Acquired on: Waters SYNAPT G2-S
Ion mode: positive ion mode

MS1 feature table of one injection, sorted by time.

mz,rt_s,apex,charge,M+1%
415.160,1242,6.8e2,-,-
575.249,1242,5.0e2,-,-
666.905,1242,4.3e2,-,-
576.409,1244,8.0e2,-,-
1025.624,1244,7.8e2,1,15
400.166,1244,6.2e2,-,-
400.304,1244,6.0e2,-,-
521.324,1244,4.6e2,-,-
532.383,1245,9.1e2,1,38
427.305,1245,6.5e2,-,-
457.303,1245,6.1e2,-,-
808.340,1245,5.7e2,-,-
394.208,1245,5.2e2,-,-
936.561,1247,7.1e2,-,-
645.393,1247,5.8e2,2,41
655.409,1247,4.6e2,-,-
279.094,1247,4.4e2,-,-
230.247,1249,4.4e2,-,-
622.877,1249,1.0e3,2,62
1140.684,1249,5.7e2,1,31
641.856,1249,4.9e2,-,-
1096.666,1250,6.6e2,1,89
892.543,1250,6.2e2,-,-
597.832,1250,5.2e2,-,-
619.843,1250,7.1e2,2,61
548.834,1250,5.9e2,2,61
1052.639,1253,8.2e2,-,-
1009.624,1253,5.5e2,-,-
527.322,1253,4.5e2,2,52
504.807,1254,1.0e3,-,-
575.816,1255,6.5e2,-,-
1133.597,1255,4.9e2,-,-
965.599,1255,4.3e2,-,-
105.070,1255,9.5e2,-,-
351.099,1255,9.1e2,1,24
1134.599,1255,6.8e2,-,-
1089.572,1255,5.0e2,-,-
313.142,1255,4.9e2,-,-
1073.599,1255,4.5e2,1,54
505.306,1255,4.3e2,-,-
610.376,1256,9.5e2,-,-
482.795,1256,9.2e2,2,72
205.085,1256,5.7e2,-,-
964.588,1257,9.5e2,-,-
921.560,1257,4.9e2,-,-
513.309,1257,4.8e2,-,-
1090.579,1257,4.3e2,-,-
513.315,1258,6.6e2,-,-
179.035,1258,6.0e2,-,-
920.556,1259,6.6e2,-,-
664.893,1259,4.3e2,-,-
983.600,1259,5.3e2,-,-
653.220,1259,4.6e2,-,-
522.829,1259,4.5e2,-,-
512.812,1259,1.0e3,-,-
362.914,1259,1.0e3,-,-
662.896,1259,8.6e2,1,49
364.911,1259,7.3e2,-,-
630.258,1260,6.8e2,-,-
490.799,1260,5.2e2,-,-
715.334,1260,4.4e2,-,-
651.178,1261,5.5e2,-,-
295.206,1261,4.6e2,-,-
499.814,1261,7.6e2,-,-
313.220,1261,6.9e2,1,30
808.340,1261,5.0e2,-,-
1070.654,1262,5.1e2,-,-
653.216,1262,4.9e2,1,63
295.209,1262,4.5e2,1,24
894.543,1262,4.7e2,1,25
675.413,1262,4.7e2,-,-
962.736,1262,4.7e2,-,-
982.606,1263,7.9e2,-,-
570.456,1263,4.2e2,-,-
182.191,1266,7.6e2,-,-
808.335,1266,7.5e2,-,-
195.028,1266,6.1e2,-,-
348.326,1266,7.3e2,1,34
653.906,1266,5.1e2,-,-
613.226,1267,6.9e2,1,62
829.258,1267,5.5e2,-,-
962.731,1268,5.4e2,-,-
59.061,1268,5.6e2,-,-
829.269,1268,5.1e2,1,82
195.029,1268,4.7e2,-,-
805.490,1269,6.1e2,1,41
346.311,1269,5.7e2,-,-
652.188,1270,5.1e2,-,-
760.460,1271,7.8e2,1,69
809.337,1271,4.8e2,-,-
1113.678,1271,4.6e2,1,49
613.226,1271,7.9e2,-,-
829.268,1272,4.9e2,-,-
614.231,1272,5.0e2,-,-
609.377,1272,8.5e2,-,-
716.435,1272,5.1e2,-,-
791.389,1272,4.9e2,-,-
631.396,1273,5.3e2,-,-
1024.616,1274,6.5e2,-,-
475.144,1274,6.0e2,-,-
631.256,1274,5.6e2,-,-
576.244,1275,7.9e2,-,-
230.248,1275,4.3e2,-,-
406.221,1275,4.4e2,1,24
179.034,1275,4.3e2,-,-
361.366,1275,4.5e2,-,-
530.150,1275,4.7e2,-,-
372.188,1275,4.6e2,-,-
611.314,1276,9.6e2,1,50
398.165,1276,9.5e2,-,-
791.394,1276,8.6e2,-,-
670.195,1276,5.7e2,-,-
675.416,1276,4.8e2,1,28
709.233,1276,4.6e2,-,-
829.263,1276,6.6e2,-,-
748.368,1276,5.6e2,-,-
962.734,1276,5.4e2,-,-
415.134,1276,4.9e2,-,-
492.114,1276,4.3e2,-,-
652.184,1276,6.7e2,1,48
708.230,1280,5.3e2,-,-
359.170,1280,8.0e2,-,-
593.218,1280,7.7e2,-,-
653.219,1280,6.9e2,1,62
149.023,1280,4.9e2,-,-
1024.618,1280,4.6e2,-,-
364.343,1280,4.5e2,-,-
830.259,1280,4.6e2,-,-
348.324,1281,4.8e2,-,-
1156.699,1281,4.7e2,-,-
253.003,1281,4.5e2,-,-
808.335,1281,7.0e2,-,-
652.185,1282,6.1e2,-,-
653.403,1282,5.5e2,-,-
614.227,1282,4.9e2,1,51
715.331,1282,7.3e2,-,-
543.335,1282,4.3e2,-,-
1112.670,1282,5.2e2,-,-
436.146,1282,4.2e2,-,-
670.195,1283,7.9e2,-,-
708.232,1283,4.3e2,-,-
669.193,1283,9.0e2,-,-
640.328,1283,4.5e2,-,-
195.029,1284,5.0e2,-,-
612.316,1285,5.6e2,-,-
829.256,1285,5.5e2,-,-
791.396,1285,9.4e2,-,-
295.209,1285,5.2e2,-,-
415.133,1285,6.1e2,-,-
1156.708,1285,4.6e2,1,47
653.224,1285,4.5e2,-,-
653.183,1285,4.2e2,1,29
313.219,1286,8.0e2,-,-
481.206,1286,5.1e2,-,-
1068.644,1286,4.4e2,-,-
962.732,1286,4.9e2,-,-
416.160,1287,5.7e2,-,-
849.369,1288,4.7e2,-,-
225.006,1288,4.3e2,-,-
653.404,1288,4.3e2,-,-
830.265,1289,5.6e2,-,-
753.320,1289,4.5e2,-,-
631.891,1289,4.3e2,-,-
653.219,1290,8.1e2,1,48
809.337,1290,6.8e2,-,-
436.149,1291,4.8e2,-,-
228.017,1291,4.3e2,-,-
587.362,1291,5.9e2,-,-
376.183,1291,5.6e2,-,-
849.358,1291,7.0e2,-,-
748.367,1291,6.6e2,-,-
576.245,1291,8.5e2,1,45
652.185,1291,6.2e2,-,-
962.735,1291,4.8e2,-,-
653.184,1293,6.1e2,1,36
229.997,1293,4.3e2,-,-
631.254,1293,7.5e2,-,-
760.578,1293,6.5e2,-,-
210.991,1293,6.1e2,-,-
167.019,1293,5.1e2,-,-
850.364,1293,5.1e2,-,-
640.329,1293,5.0e2,-,-
339.158,1293,4.6e2,-,-
475.139,1293,1.0e3,-,-
491.112,1293,1.0e3,-,-
829.263,1293,7.1e2,-,-
339.161,1293,5.0e2,-,-
429.208,1293,4.4e2,-,-
652.186,1295,7.6e2,-,-
769.297,1295,5.5e2,-,-
416.159,1295,4.6e2,-,-
829.268,1296,8.6e2,-,-
279.093,1296,6.7e2,-,-
760.576,1296,5.9e2,1,42
537.258,1296,8.2e2,-,-
346.310,1297,4.9e2,-,-
595.216,1297,4.9e2,-,-
792.397,1297,4.4e2,-,-
748.368,1298,6.7e2,-,-
584.305,1298,5.9e2,-,-
